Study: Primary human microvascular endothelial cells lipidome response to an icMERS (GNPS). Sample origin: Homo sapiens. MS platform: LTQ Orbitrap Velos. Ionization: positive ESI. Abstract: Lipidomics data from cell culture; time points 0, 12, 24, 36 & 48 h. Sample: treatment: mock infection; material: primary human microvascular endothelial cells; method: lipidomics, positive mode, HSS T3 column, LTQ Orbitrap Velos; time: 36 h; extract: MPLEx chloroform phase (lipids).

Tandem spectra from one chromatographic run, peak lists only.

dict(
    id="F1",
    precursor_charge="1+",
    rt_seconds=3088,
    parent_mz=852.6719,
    mass=[227.200, 255.232, 283.263],
    int=[92, 57, 100]
)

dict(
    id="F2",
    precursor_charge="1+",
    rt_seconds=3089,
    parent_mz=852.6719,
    mass=[227.150, 255.208, 283.237, 835.735],
    int=[60, 47, 100, 5]
)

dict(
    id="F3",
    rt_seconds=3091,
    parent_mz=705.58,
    mass=[184.073, 185.077, 186.077],
    int=[100, 29, 12]
)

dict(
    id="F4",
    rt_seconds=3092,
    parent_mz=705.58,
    mass=[184.073, 185.066, 186.052, 687.746],
    int=[100, 20, 10, 11]
)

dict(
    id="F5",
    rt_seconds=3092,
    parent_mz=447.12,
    mass=[141.126, 289.222, 307.221, 431.041],
    int=[12, 11, 5, 100]
)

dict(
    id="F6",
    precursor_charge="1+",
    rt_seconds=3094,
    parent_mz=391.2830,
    mass=[71.087, 113.098, 148.979, 167.101, 261.090, 279.112, 373.328],
    int=[15, 33, 100, 21, 17, 99, 21]
)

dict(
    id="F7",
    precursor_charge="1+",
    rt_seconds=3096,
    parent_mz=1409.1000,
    mass=[703.717, 704.698, 705.883, 706.649, 720.667, 886.832, 887.800, 888.929, 889.736],
    int=[68, 17, 17, 74, 8, 6, 11, 18, 100]
)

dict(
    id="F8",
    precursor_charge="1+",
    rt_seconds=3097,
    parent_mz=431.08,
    mass=[147.065, 149.045, 150.044, 151.041, 326.984, 341.017, 342.018, 343.015, 359.028, 360.028, 361.025, 431.086],
    int=[10, 30, 5, 12, 7, 19, 16, 100, 15, 13, 76, 9]
)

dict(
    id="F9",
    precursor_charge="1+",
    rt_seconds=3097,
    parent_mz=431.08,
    mass=[341.069, 342.042, 343.034, 361.005],
    int=[16, 16, 100, 15]
)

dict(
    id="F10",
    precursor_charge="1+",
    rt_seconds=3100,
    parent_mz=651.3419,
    mass=[295.264, 321.963, 341.375, 595.415, 632.638, 634.168],
    int=[60, 30, 5, 8, 6, 100]
)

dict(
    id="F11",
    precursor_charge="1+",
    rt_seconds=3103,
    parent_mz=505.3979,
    mass=[109.067, 123.090, 151.196, 270.298, 298.355, 432.401, 445.534, 447.483, 449.407, 459.420, 469.564, 487.489, 488.465],
    int=[5, 5, 5, 18, 7, 19, 4, 6, 22, 7, 10, 100, 63]
)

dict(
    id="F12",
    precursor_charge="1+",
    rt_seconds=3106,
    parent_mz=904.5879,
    mass=[320.113, 586.227, 617.813, 627.734, 629.639, 644.753, 697.372, 719.623, 744.423, 788.455, 791.902, 793.702, 845.301, 846.965, 859.708, 885.579, 886.833, 887.661],
    int=[14, 12, 14, 75, 12, 11, 31, 25, 21, 11, 12, 10, 29, 16, 10, 13, 57, 100]
)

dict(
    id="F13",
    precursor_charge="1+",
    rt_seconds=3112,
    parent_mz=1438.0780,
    mass=[706.597, 707.590, 720.617, 730.691, 731.812, 732.640, 733.620, 746.651, 889.670, 915.639, 1379.081],
    int=[96, 8, 14, 4, 8, 100, 5, 15, 6, 7, 5]
)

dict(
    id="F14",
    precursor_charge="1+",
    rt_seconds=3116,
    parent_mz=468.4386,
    mass=[311.294, 328.321, 368.352, 468.440],
    int=[21, 21, 98, 100]
)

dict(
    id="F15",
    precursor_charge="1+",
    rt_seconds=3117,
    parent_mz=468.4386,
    mass=[311.331, 328.382, 368.406, 412.386],
    int=[13, 18, 100, 7]
)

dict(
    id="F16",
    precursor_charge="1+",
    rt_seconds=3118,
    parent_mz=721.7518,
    mass=[184.073, 185.077, 186.077, 198.089, 199.092, 219.173, 368.391, 386.276],
    int=[100, 19, 9, 45, 8, 5, 4, 6]
)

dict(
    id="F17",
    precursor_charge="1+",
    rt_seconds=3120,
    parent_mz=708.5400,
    mass=[184.073, 185.077, 186.077],
    int=[100, 26, 10]
)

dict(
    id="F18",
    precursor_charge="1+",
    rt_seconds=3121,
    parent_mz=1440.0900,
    mass=[706.676, 707.595, 708.561, 720.653, 721.632, 732.767, 733.647, 734.586, 746.665, 747.644, 889.728, 890.698, 915.675, 916.712, 1380.075],
    int=[89, 95, 21, 12, 14, 97, 100, 22, 12, 15, 5, 6, 5, 7, 8]
)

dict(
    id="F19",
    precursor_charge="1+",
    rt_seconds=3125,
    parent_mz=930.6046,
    mass=[286.969, 309.203, 469.425, 470.463, 483.494, 484.478, 563.612, 653.483, 657.615, 732.674, 831.463, 872.686, 885.020, 895.749, 912.317, 912.977, 913.805, 922.608],
    int=[11, 11, 35, 25, 46, 34, 11, 18, 12, 14, 18, 14, 14, 13, 12, 100, 25, 11]
)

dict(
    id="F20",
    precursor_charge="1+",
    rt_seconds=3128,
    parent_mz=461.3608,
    mass=[83.098, 99.119, 141.091, 149.002, 155.094, 289.138, 302.154, 303.163, 307.166, 321.177, 405.480, 443.342],
    int=[8, 37, 79, 17, 63, 100, 8, 81, 41, 33, 5, 28]
)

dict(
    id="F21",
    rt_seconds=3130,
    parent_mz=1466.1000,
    mass=[732.726, 733.693, 734.663, 746.667, 747.694, 748.713, 916.755, 917.736, 1407.177],
    int=[65, 100, 59, 8, 14, 9, 7, 5, 5]
)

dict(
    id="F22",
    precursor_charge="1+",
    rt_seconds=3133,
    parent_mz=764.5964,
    mass=[184.037, 526.347, 579.589, 623.557, 706.608],
    int=[41, 4, 41, 100, 30]
)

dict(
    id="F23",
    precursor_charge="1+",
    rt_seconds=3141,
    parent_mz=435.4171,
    mass=[95.085, 97.101, 107.085, 109.101, 111.116, 113.059, 121.101, 123.080, 123.117, 137.096, 137.132, 141.091, 151.148, 165.127, 165.163, 179.143, 179.179, 183.138],
    int=[76, 39, 15, 100, 31, 36, 16, 16, 90, 22, 86, 18, 40, 22, 23, 17, 19, 30]
)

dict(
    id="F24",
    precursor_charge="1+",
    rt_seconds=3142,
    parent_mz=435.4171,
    mass=[123.140, 207.221, 225.229, 239.188, 253.200, 267.260, 281.253, 291.282, 295.261, 309.314, 323.301, 337.332, 351.339, 365.377, 379.371, 389.423, 399.400, 417.416],
    int=[7, 6, 6, 7, 7, 9, 9, 7, 12, 13, 11, 11, 17, 9, 8, 7, 12, 100]
)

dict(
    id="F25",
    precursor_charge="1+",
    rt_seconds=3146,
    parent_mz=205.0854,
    mass=[121.095, 149.030, 163.152, 187.215],
    int=[9, 100, 13, 10]
)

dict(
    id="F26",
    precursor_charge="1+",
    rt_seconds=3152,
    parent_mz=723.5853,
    mass=[184.127, 283.295, 302.228, 340.370, 341.313, 362.274, 363.316, 366.408, 422.433, 467.399, 540.472, 583.527, 623.557, 662.592, 705.661],
    int=[13, 9, 23, 100, 4, 11, 7, 5, 6, 25, 16, 6, 39, 6, 5]
)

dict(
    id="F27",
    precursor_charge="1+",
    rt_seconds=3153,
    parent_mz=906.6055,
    mass=[126.140, 133.085, 172.138, 184.073, 227.200, 253.217, 255.234, 281.246, 292.348, 297.279, 309.278, 310.282, 311.283, 320.682, 326.378, 338.759, 860.061, 866.568],
    int=[5, 9, 5, 100, 18, 5, 7, 8, 5, 14, 69, 29, 6, 5, 32, 4, 5, 6]
)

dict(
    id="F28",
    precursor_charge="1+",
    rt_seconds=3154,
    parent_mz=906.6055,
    mass=[253.261, 269.310, 283.331, 309.333, 310.307, 311.274, 326.366, 355.058, 581.629, 846.676, 848.923, 853.765, 870.805, 871.643, 872.755, 876.800, 888.686, 889.724],
    int=[13, 11, 12, 100, 39, 13, 72, 11, 13, 14, 14, 12, 12, 23, 15, 10, 99, 33]
)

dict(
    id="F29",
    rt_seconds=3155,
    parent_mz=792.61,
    mass=[184.097, 605.621, 606.710, 607.632, 651.633, 733.607, 734.686],
    int=[13, 14, 19, 100, 13, 7, 15]
)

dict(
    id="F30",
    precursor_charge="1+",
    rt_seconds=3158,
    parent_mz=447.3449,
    mass=[141.136, 149.033, 289.149, 307.225],
    int=[82, 7, 100, 31]
)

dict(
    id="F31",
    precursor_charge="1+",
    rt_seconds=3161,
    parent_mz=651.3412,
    mass=[277.348, 295.272, 322.016, 634.171],
    int=[6, 55, 27, 100]
)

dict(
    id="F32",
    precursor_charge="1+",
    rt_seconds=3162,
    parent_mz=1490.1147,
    mass=[732.598, 733.613, 734.609, 746.580, 747.646, 748.647, 758.623, 759.615, 760.630, 772.639, 773.649, 774.640, 916.621, 942.692, 1433.105],
    int=[59, 87, 49, 8, 15, 7, 50, 100, 61, 9, 13, 11, 5, 5, 12]
)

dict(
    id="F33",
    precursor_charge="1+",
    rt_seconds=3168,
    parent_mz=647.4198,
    mass=[479.233, 535.296, 591.359, 647.421],
    int=[7, 54, 100, 85]
)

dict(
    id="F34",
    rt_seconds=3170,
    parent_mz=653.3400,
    mass=[277.247, 295.298, 296.335, 297.315, 322.019, 323.007, 324.013, 341.317, 369.307, 597.456, 634.886, 636.219],
    int=[5, 30, 12, 15, 7, 7, 12, 9, 6, 10, 11, 100]
)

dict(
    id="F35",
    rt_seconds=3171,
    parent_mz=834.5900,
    mass=[184.093, 185.065, 186.056, 227.223, 309.308, 649.643, 747.585],
    int=[100, 23, 9, 19, 29, 11, 4]
)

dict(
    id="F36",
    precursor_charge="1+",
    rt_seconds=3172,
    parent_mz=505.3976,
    mass=[137.165, 445.384, 447.526, 449.410, 459.363, 463.544, 469.453, 487.433, 488.380],
    int=[5, 4, 6, 29, 7, 4, 8, 100, 6]
)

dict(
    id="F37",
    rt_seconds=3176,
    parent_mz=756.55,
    mass=[184.063, 573.525, 696.564, 697.544],
    int=[100, 8, 18, 62]
)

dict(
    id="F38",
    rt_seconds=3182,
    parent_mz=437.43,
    mass=[95.071, 97.098, 109.093, 123.095, 137.120, 149.107, 151.082, 167.208, 177.148, 191.142, 205.246, 233.284, 353.297, 361.440, 379.449, 381.283, 401.387, 419.414],
    int=[5, 7, 8, 10, 6, 12, 8, 5, 4, 15, 5, 6, 5, 4, 4, 5, 38, 100]
)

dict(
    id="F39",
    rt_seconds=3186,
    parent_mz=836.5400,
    mass=[124.999, 184.073, 185.077, 186.077, 207.998, 227.200, 228.204, 262.050, 309.277, 310.281, 341.304, 651.532],
    int=[4, 100, 18, 18, 11, 12, 7, 4, 7, 8, 7, 26]
)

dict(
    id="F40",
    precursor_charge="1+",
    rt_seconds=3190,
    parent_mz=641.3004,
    mass=[267.266, 340.057, 622.993, 624.253],
    int=[51, 21, 4, 100]
)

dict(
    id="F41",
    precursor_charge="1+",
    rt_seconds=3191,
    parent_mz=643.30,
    mass=[267.279, 268.301, 269.339, 340.050, 341.057, 342.093, 624.486, 626.169],
    int=[31, 9, 11, 5, 4, 10, 5, 100]
)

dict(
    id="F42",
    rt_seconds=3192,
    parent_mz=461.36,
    mass=[85.108, 99.119, 113.126, 141.163, 149.042, 155.145, 207.113, 289.094, 303.171, 307.228, 321.250, 405.262, 415.405, 443.417, 444.266],
    int=[41, 47, 7, 80, 17, 63, 6, 100, 77, 44, 29, 4, 6, 32, 5]
)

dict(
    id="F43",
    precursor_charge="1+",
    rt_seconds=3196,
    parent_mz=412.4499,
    mass=[156.174, 184.206, 212.237, 216.232, 240.268, 244.263, 268.299, 296.330, 300.325, 394.440, 412.450],
    int=[7, 4, 26, 3, 26, 3, 4, 8, 2, 10, 100]
)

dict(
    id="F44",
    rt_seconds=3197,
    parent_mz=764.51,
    mass=[184.073, 227.200, 255.232, 283.263, 313.273, 579.531, 623.502],
    int=[100, 35, 28, 35, 4, 4, 91]
)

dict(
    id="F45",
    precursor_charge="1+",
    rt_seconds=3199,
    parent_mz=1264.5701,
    mass=[307.253, 309.319, 310.244, 570.253, 575.680, 614.058, 654.313, 666.601, 690.448, 752.574, 782.673, 783.678, 836.041, 899.577, 984.814, 1061.815, 1228.023, 1246.770],
    int=[18, 46, 45, 7, 6, 9, 10, 6, 5, 8, 100, 88, 5, 10, 6, 25, 7, 9]
)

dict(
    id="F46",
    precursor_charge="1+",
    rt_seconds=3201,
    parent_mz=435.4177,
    mass=[95.085, 97.101, 109.101, 111.116, 113.059, 121.101, 123.080, 123.116, 137.096, 137.132, 141.091, 151.111, 151.148, 165.127, 165.163, 179.142, 179.179, 183.137],
    int=[83, 36, 100, 25, 30, 17, 16, 94, 20, 94, 17, 15, 36, 19, 20, 17, 19, 20]
)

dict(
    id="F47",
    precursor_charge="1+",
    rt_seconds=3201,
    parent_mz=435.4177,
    mass=[165.168, 207.212, 225.189, 239.225, 253.239, 267.267, 281.261, 291.308, 295.272, 309.299, 323.335, 333.374, 337.329, 351.358, 365.376, 379.363, 399.443, 417.459],
    int=[7, 6, 6, 9, 8, 11, 12, 8, 17, 17, 14, 6, 17, 23, 13, 11, 11, 100]
)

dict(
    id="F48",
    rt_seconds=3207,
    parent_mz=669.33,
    mass=[227.210, 255.280, 277.288, 283.296, 295.254, 340.034, 544.644, 545.564, 552.694, 595.400, 611.582, 612.517, 613.492, 649.604, 650.707, 651.713, 652.466, 660.781],
    int=[11, 13, 11, 8, 87, 23, 15, 8, 8, 9, 7, 7, 26, 9, 36, 100, 77, 8]
)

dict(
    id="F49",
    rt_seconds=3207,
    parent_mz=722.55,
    mass=[184.092, 185.048, 186.090, 359.288, 361.331, 362.311, 364.291, 581.624, 598.681, 662.619, 704.594],
    int=[79, 23, 9, 33, 14, 53, 100, 5, 7, 7, 26]
)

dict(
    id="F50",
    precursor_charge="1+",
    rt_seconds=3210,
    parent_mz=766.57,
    mass=[184.049, 623.627, 624.652, 625.611],
    int=[79, 5, 11, 100]
)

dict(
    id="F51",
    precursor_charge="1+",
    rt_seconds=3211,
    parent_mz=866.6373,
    mass=[184.062, 681.624, 735.643, 808.667, 848.854],
    int=[21, 100, 8, 30, 6]
)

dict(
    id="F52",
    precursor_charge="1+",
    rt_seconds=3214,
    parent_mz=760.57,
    mass=[184.046, 185.031, 186.056],
    int=[100, 26, 11]
)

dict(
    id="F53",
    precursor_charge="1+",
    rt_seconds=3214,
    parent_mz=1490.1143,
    mass=[732.657, 746.666, 758.678, 772.686, 915.777, 941.695, 1431.217],
    int=[94, 13, 100, 15, 5, 6, 5]
)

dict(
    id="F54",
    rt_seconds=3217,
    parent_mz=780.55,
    mass=[146.981, 184.073, 575.502, 597.483, 721.476, 780.549],
    int=[59, 42, 33, 100, 62, 40]
)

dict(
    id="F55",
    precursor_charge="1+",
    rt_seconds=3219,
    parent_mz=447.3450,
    mass=[85.115, 141.122, 148.996, 287.911, 289.134, 307.172],
    int=[27, 83, 6, 4, 100, 38]
)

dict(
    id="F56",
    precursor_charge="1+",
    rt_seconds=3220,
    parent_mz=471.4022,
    mass=[135.017, 201.150, 247.118, 359.231],
    int=[36, 5, 30, 100]
)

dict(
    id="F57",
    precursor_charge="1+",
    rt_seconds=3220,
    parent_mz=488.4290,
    mass=[149.061, 250.203, 400.859, 432.392, 469.097, 470.425, 471.392],
    int=[12, 15, 4, 31, 5, 96, 100]
)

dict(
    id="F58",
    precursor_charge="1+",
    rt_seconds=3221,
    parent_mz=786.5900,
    mass=[184.073, 185.076, 186.077],
    int=[100, 22, 10]
)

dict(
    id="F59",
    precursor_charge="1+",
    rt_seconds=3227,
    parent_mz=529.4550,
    mass=[398.476, 412.493, 473.459, 511.548, 512.445],
    int=[5, 100, 12, 55, 20]
)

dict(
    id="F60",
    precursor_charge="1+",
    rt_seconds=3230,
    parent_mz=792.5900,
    mass=[184.047, 605.578, 606.579, 607.575, 649.591, 650.672, 651.540],
    int=[43, 5, 7, 38, 8, 26, 100]
)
